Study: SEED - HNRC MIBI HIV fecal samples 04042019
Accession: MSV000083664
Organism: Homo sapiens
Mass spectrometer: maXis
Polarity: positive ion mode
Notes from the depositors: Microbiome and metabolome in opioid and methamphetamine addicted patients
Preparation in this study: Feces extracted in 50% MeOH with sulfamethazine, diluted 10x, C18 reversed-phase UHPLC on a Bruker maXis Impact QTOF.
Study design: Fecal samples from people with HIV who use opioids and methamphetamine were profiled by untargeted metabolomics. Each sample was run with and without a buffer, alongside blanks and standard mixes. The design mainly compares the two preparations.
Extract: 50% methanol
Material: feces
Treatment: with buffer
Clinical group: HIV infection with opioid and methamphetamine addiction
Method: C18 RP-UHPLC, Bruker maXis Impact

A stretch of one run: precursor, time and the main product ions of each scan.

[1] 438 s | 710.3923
```text
133.0854;53
710.3913;999
```

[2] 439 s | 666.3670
```text
277.2203;42
339.2887;66
663.4097;25
664.4091;27
664.4689;29
666.3655;999
```

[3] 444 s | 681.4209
```text
681.4205;999
```

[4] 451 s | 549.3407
```text
184.0722;73
283.1443;49
317.1767;73
317.2058;55
318.1768;49
323.1945;178
549.3404;999
```

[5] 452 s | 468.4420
```text
79.0542;49
102.0914;188
311.2957;657
312.2935;82
328.3226;92
368.3525;999
369.3553;301
370.3562;62
468.4444;379
```

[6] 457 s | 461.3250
```text
111.0420;36
127.0357;45
128.0393;29
171.0629;35
207.0300;44
223.0634;46
225.0490;49
281.0534;53
285.0092;35
299.0650;49
375.2144;62
404.2592;39
405.2595;144
406.2674;31
461.3237;999
```

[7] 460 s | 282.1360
```text
169.0793;40
200.0869;68
201.0907;60
206.0904;82
207.0911;240
208.0984;147
209.1063;67
214.1001;298
215.1057;335
216.1146;81
217.1249;41
221.1072;50
222.1153;999
223.1216;208
229.1203;185
231.1209;230
233.1043;81
234.1162;50
235.1018;53
243.1204;117
252.1247;619
253.1292;50
```

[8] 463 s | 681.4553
```text
133.0855;5
681.4556;999
```

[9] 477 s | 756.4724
```text
87.0452;54
128.9537;70
403.2883;72
437.2227;57
712.4538;175
712.9481;137
756.4708;999
```

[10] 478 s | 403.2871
```text
319.1949;110
337.2114;49
403.2862;999
```

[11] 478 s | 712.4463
```text
82.9461;20
89.0600;28
133.0899;34
213.0929;18
239.1080;16
709.9402;25
712.4455;999
```

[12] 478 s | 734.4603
```text
130.0493;49
162.0229;147
163.0251;34
165.0933;401
166.0948;90
179.0504;557
233.0611;183
291.0635;41
308.0949;999
309.0967;146
310.0907;35
690.4393;47
690.9354;77
691.9246;32
734.4609;481
```

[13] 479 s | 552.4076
```text
104.1075;246
105.1073;36
124.9386;68
125.0015;42
184.0752;999
185.0765;103
185.9915;92
258.1114;40
369.3344;51
534.4065;42
552.4059;171
```

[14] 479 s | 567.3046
```text
383.3577;39
467.2808;27
509.2625;72
510.2680;35
535.2787;83
536.2832;74
539.3117;63
540.3068;58
565.3625;25
567.3039;999
```

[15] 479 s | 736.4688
```text
76.0226;42
130.0509;47
162.0244;219
165.0932;592
166.0969;52
179.0508;608
180.0528;52
233.0623;218
234.0627;34
291.0677;45
308.0957;999
309.0994;160
310.0930;61
734.4599;56
734.9625;36
```

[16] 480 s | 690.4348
```text
144.0776;20
688.4376;19
688.4870;22
690.4344;999
```

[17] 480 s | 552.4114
```text
80.9488;48
104.1095;133
125.0014;61
184.0754;999
185.0783;82
185.9962;57
258.1124;60
369.3462;95
534.4142;55
552.4119;236
```

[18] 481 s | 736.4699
```text
130.0515;31
162.0247;208
165.0934;515
166.0964;49
179.0512;621
180.0535;42
181.0462;33
233.0625;235
291.0704;31
308.0961;999
309.0993;134
310.0935;63
```

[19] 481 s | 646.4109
```text
133.0878;18
177.1134;16
239.1117;14
643.3989;13
646.4090;999
```

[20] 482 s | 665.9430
```text
89.0622;548
177.1173;679
325.2249;581
624.3965;999
624.8953;434
664.2982;494
```

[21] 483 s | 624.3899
```text
477.9953;46
540.0102;120
558.0234;34
622.0341;999
624.3912;79
```

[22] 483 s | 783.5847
```text
245.1560;33
337.2567;40
355.2668;999
356.2694;308
357.2804;208
358.2852;42
373.2753;41
729.5545;32
```

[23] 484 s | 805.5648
```text
177.1149;48
290.2306;44
334.2498;56
356.2692;71
374.0414;48
378.2863;62
414.2791;42
415.2782;43
802.5043;182
803.5209;54
805.5676;999
```

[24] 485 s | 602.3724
```text
133.0856;31
279.2321;14
313.2157;40
485.3602;28
602.3718;999
```

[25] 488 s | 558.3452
```text
124.9353;55
558.3443;999
```

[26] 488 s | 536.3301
```text
109.1016;99
120.9655;130
128.9524;63
142.0249;145
164.0067;190
463.2879;90
476.2614;123
507.2722;92
520.2484;62
536.3298;999
```

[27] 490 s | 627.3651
```text
253.0835;254
254.0845;70
397.2727;812
398.2729;215
399.2732;68
415.9722;49
542.0040;61
624.0328;443
624.3857;142
625.3927;999
627.3685;661
```

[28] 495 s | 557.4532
```text
73.0479;211
124.9363;125
207.0331;538
209.0320;141
223.0644;999
224.0645;238
225.0465;358
226.0440;130
267.0004;490
267.9993;153
268.9965;113
281.0504;529
282.0511;219
285.0092;395
299.0634;479
300.0620;200
301.0589;126
301.2129;639
355.0711;795
356.0698;453
357.0666;503
371.1029;195
```

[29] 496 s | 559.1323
```text
124.9365;105
185.9904;97
207.0288;48
223.0650;76
225.0463;71
227.0442;33
268.9937;41
283.0517;59
285.0111;38
287.0151;63
299.0618;69
301.2137;319
302.2167;91
355.0788;49
356.0705;33
357.0697;213
358.0607;40
373.1053;58
556.3508;68
557.2521;50
557.3563;64
559.1340;999
```

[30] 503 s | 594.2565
```text
535.2745;999
536.2782;471
537.2826;108
577.5428;114
578.5462;57
594.2573;251
```

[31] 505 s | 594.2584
```text
507.2821;34
535.2748;999
536.2792;474
537.2794;85
577.5413;107
578.5411;32
594.2559;198
```

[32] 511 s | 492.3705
```text
80.9476;58
292.1912;499
293.1946;84
403.3235;54
421.3335;126
422.3318;37
492.3696;999
```

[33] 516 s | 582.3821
```text
155.0121;119
173.0224;184
221.1420;81
397.3718;999
398.3755;462
410.3732;178
558.0229;137
582.3774;942
```

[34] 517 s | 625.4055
```text
393.9773;32
477.9994;57
540.0134;114
541.0167;30
558.0233;44
622.0364;999
623.0389;243
625.4010;61
```

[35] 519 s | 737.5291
```text
242.8492;20
737.5295;999
```

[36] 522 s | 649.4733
```text
184.8915;18
186.0895;21
226.2589;17
646.4072;132
646.9097;125
647.4067;46
647.4799;17
647.9137;21
649.4754;999
```

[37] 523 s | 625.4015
```text
393.9798;32
477.9992;45
540.0139;112
558.0253;39
622.0384;999
623.0416;245
625.4017;69
```

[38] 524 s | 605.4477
```text
177.0552;42
208.0032;35
373.2804;54
397.3724;26
602.3809;228
602.8834;269
603.3857;92
603.8829;37
605.4463;999
```

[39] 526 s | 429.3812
```text
95.0880;55
137.1006;58
151.0774;73
165.0935;999
166.0968;138
205.1268;106
```

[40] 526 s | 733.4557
```text
133.0882;78
177.1152;64
233.1905;71
264.2699;49
265.2817;52
277.2216;46
355.2180;61
357.2866;80
703.4338;49
730.4882;140
731.4960;85
733.4542;999
```

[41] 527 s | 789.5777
```text
397.2790;28
398.2823;7
415.2904;38
416.2920;9
789.5772;999
```

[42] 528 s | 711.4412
```text
177.1127;32
233.1957;38
333.2049;39
367.3233;999
368.3266;212
369.3276;33
427.3244;41
428.3308;31
708.4687;44
708.9705;41
709.5090;65
711.4435;703
```

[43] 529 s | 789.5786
```text
89.0629;6
102.0675;7
133.0868;10
367.3211;12
368.3285;8
397.2770;25
398.2814;5
415.2888;36
416.2883;12
786.5716;5
787.5640;30
789.5784;999
```

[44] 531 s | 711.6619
```text
357.2867;63
367.3256;999
368.3272;238
```

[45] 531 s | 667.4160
```text
93.0730;18
149.0984;15
165.0955;21
233.1890;15
277.2274;16
278.2272;15
311.1914;28
312.2933;34
333.2016;19
336.3327;82
337.3444;25
431.3173;20
495.2601;20
506.5092;32
524.5116;382
525.5191;145
526.5117;24
664.4501;48
664.9384;31
665.4442;31
665.5027;37
667.4152;999
```

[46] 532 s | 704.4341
```text
147.0833;19
149.0975;7
233.1946;24
234.1981;8
277.2216;22
282.1824;9
363.1851;11
407.2169;18
451.2376;27
495.2657;14
539.3016;8
623.3849;9
701.4818;8
701.9574;14
702.3964;7
702.4554;8
704.4355;999
```

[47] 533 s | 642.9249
```text
121.0159;266
233.1970;724
277.2191;353
309.2612;488
337.2582;543
355.2671;999
589.3384;266
639.4119;280
```

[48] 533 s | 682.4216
```text
147.0851;7
165.0934;16
203.1148;7
233.1947;35
255.1611;7
277.2247;28
278.2230;7
363.1834;13
407.2163;21
408.2113;7
451.2377;12
495.2672;7
538.5148;7
623.3918;8
623.8885;8
624.3859;7
626.3599;9
645.9092;7
665.4596;7
668.5638;11
680.4400;10
682.4213;999
```

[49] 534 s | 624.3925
```text
478.0003;35
540.0159;114
558.0269;35
622.0408;999
624.3911;37
```

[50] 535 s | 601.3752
```text
121.0661;15
147.0813;6
149.0965;10
233.1956;12
234.1981;10
266.2883;10
277.2184;9
311.1822;6
319.2318;5
333.2025;7
375.1683;6
401.2790;10
407.2100;12
431.3078;5
553.2823;7
598.4012;5
598.4642;16
599.4263;8
599.4691;9
599.5856;5
601.3754;999
```

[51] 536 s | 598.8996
```text
121.0678;670
135.1200;244
155.0117;247
165.0914;388
233.1976;999
267.1636;316
271.1298;266
277.2209;448
278.2292;257
311.1913;473
318.2173;326
333.2013;298
401.2715;733
402.2752;357
412.3907;260
425.3158;382
595.4413;244
596.0798;272
596.4455;438
596.6075;357
```

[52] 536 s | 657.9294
```text
121.0672;382
163.1525;320
165.0931;816
233.1922;566
282.1857;287
318.2179;353
597.4577;999
598.4603;323
599.4291;353
599.4760;709
619.4435;676
620.4546;294
621.4493;309
```

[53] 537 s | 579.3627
```text
95.0863;6
121.0652;18
123.1180;5
156.0768;5
165.0934;10
209.1309;5
233.1928;11
277.2209;16
279.2389;6
397.3738;6
407.2116;8
419.2508;8
463.2744;6
523.3160;6
523.7980;7
539.2982;5
552.3281;5
559.4874;6
576.3986;6
579.3613;999
```

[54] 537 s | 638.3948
```text
120.0463;7
121.0668;15
147.0848;7
165.0924;10
176.1096;24
233.1931;14
277.2221;12
279.2364;11
304.1974;8
363.1811;14
407.2072;10
451.2359;17
495.2724;7
537.3428;11
581.3711;8
599.4359;20
600.4351;7
601.3687;9
635.1552;20
635.4131;8
636.1552;7
638.3942;999
```

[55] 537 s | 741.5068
```text
133.0869;14
268.2812;8
449.2954;15
599.4419;114
600.4467;37
704.4332;7
739.5656;20
741.5042;999
```

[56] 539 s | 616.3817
```text
121.0674;15
201.1678;10
215.1843;13
233.1955;21
277.2177;13
331.9550;23
337.2410;14
339.2646;14
349.9659;10
393.9788;32
407.2106;14
413.9875;15
414.3025;15
415.3143;10
456.0109;10
476.0031;26
477.9996;29
540.0148;88
558.0248;29
581.3770;11
614.4886;11
616.3804;999
```

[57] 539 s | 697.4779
```text
133.0868;13
405.2682;25
641.4288;17
694.5201;10
697.4785;999
```

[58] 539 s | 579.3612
```text
81.0707;78
95.0877;103
121.0676;64
123.1189;58
133.0863;67
135.1198;75
149.1358;58
161.1362;70
163.0808;65
163.1144;56
172.1088;80
173.1325;59
397.3764;89
558.4744;90
559.4797;76
576.5022;169
577.5133;111
579.3629;999
```

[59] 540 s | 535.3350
```text
142.0284;21
145.0313;14
147.1221;11
177.0564;143
223.0679;12
236.2415;20
282.2834;64
405.2509;12
419.2454;11
463.2740;31
479.2778;13
495.3159;32
496.3094;14
507.3075;11
535.3334;999
```

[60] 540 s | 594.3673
```text
121.0633;16
142.9398;16
161.1345;15
184.8908;14
233.1949;24
277.2219;22
279.2398;11
291.2380;11
346.7931;12
363.1906;13
407.2050;13
411.3918;33
412.3888;12
519.3383;9
592.4052;12
594.3666;999
```

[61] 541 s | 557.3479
```text
223.0634;76
224.2428;90
236.2431;496
237.2456;145
254.2539;78
264.2737;255
265.2739;50
291.2369;56
355.0764;89
356.0791;56
501.4999;44
557.3484;999
```

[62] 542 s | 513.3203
```text
142.0272;118
142.9414;349
175.0961;38
176.0736;46
177.0779;43
193.1007;63
228.1501;56
264.2750;76
283.2627;84
513.3198;999
```

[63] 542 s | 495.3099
```text
421.3421;65
422.3445;31
492.3740;134
493.3231;643
493.3857;88
495.3086;999
```
